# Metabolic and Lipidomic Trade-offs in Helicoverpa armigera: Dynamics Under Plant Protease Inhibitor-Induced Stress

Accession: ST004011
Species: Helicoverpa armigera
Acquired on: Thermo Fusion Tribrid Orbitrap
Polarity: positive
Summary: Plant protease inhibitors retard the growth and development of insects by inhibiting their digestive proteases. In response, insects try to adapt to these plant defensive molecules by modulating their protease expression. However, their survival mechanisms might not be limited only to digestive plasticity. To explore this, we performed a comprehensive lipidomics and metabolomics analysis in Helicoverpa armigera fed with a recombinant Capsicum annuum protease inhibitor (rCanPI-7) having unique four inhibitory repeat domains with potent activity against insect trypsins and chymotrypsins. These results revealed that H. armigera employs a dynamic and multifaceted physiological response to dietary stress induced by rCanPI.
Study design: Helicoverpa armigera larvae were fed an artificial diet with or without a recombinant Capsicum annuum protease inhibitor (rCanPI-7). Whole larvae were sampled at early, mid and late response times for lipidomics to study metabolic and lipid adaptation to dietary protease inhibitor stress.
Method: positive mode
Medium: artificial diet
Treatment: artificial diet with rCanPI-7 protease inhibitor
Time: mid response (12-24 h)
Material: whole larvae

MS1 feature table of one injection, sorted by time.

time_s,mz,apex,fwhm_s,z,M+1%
431,651.417,1.8e5,11,1,44
431,283.240,1.8e5,13,1,31
431,701.504,1.6e5,9,1,42
431,774.524,1.4e5,60,1,47
431,593.474,1.3e5,47,-,-
431,275.235,1.3e5,11,-,-
431,456.419,1.2e5,9,-,-
431,659.477,1.1e5,9,2,47
431,269.224,1.1e5,11,-,-
431,259.240,9.6e4,11,-,-
431,589.442,9.0e4,18,-,-
431,816.512,8.3e4,22,1,50
431,563.425,7.6e4,7,-,-
431,243.209,7.5e4,9,-,-
431,261.219,7.2e4,15,-,-
431,229.193,7.0e4,9,-,-
431,723.486,6.9e4,9,-,-
431,681.490,6.6e4,7,-,-
431,313.287,6.5e4,11,-,-
431,255.209,6.2e4,11,-,-
431,287.235,6.0e4,13,-,-
431,297.256,5.5e4,13,-,-
431,818.488,4.9e4,9,-,-
431,655.448,4.8e4,7,-,-
431,658.449,4.8e4,20,-,-
431,645.409,4.8e4,9,-,-
431,693.501,4.7e4,9,-,-
431,456.463,4.6e4,16,-,-
431,231.209,4.5e4,11,-,-
431,771.495,4.1e4,31,-,-
433,679.522,2.1e5,18,1,53
433,966.624,1.4e5,11,1,73
433,971.579,1.1e5,7,1,57
433,699.488,9.3e4,11,-,-
433,761.513,5.9e4,36,-,-
433,767.511,5.1e4,11,-,-
433,448.375,4.7e4,11,-,-
433,559.436,4.3e4,9,-,-
435,525.295,2.4e5,11,1,30
435,745.530,1.2e5,13,1,58
435,593.282,8.3e4,11,1,39
435,661.269,6.5e4,9,-,-
435,357.327,4.6e4,13,-,-
435,327.302,4.1e4,13,-,-
437,478.420,6.0e5,13,1,29
437,790.555,5.4e5,35,-,-
437,449.282,4.1e5,22,1,22
437,723.548,2.8e5,15,1,43
437,677.506,2.1e5,15,1,44
437,560.427,1.0e5,15,1,40
437,637.464,1.0e5,11,2,50
437,748.508,7.4e4,27,-,-
437,639.499,5.4e4,47,-,-
438,739.601,9.9e5,13,1,46
438,397.269,1.4e5,16,-,-
438,754.542,6.3e4,24,1,38
440,794.528,4.8e5,24,1,53
440,443.265,1.1e5,16,-,-
440,511.252,9.6e4,16,1,31
440,752.482,7.7e4,13,1,36
440,615.953,7.1e4,11,-,-
440,437.338,5.1e4,15,-,-
440,801.571,4.6e4,13,-,-
442,1036.684,9.1e5,13,1,61
442,1058.666,5.1e5,15,1,69
442,359.313,3.7e5,16,1,20
442,341.303,3.0e5,18,1,28
442,806.549,1.5e5,18,1,43
442,648.386,9.0e4,13,1,49
442,707.554,7.1e4,18,1,59
442,376.340,6.6e4,15,-,-
442,470.417,6.1e4,33,1,29
442,606.468,5.9e4,35,1,48
442,410.323,4.2e4,11,-,-
444,791.558,2.4e5,36,-,-
444,593.438,1.1e5,13,2,75
444,1080.648,6.9e4,16,1,68
444,594.478,5.4e4,29,-,-
444,579.239,5.4e4,16,-,-
446,780.549,1.7e5,15,1,44
446,507.362,4.7e4,22,-,-
448,571.425,9.9e4,11,2,67
448,445.364,5.2e4,16,-,-
448,502.407,4.6e4,22,-,-
448,744.513,4.3e4,18,-,-
449,832.565,3.5e5,18,1,48
449,336.324,1.9e5,24,1,25
449,358.306,9.5e4,11,-,-
451,725.503,4.0e5,13,1,44
451,684.537,1.2e5,20,1,56
451,670.521,1.0e5,24,1,50
451,377.339,9.6e4,13,1,23
451,549.412,9.2e4,13,2,68
451,747.484,8.4e4,15,1,53
451,482.454,6.9e4,36,-,-
451,423.282,6.1e4,16,-,-
451,414.355,5.8e4,13,-,-
451,607.464,4.1e4,11,-,-
453,854.546,7.1e4,15,1,56
453,533.378,7.1e4,16,1,41
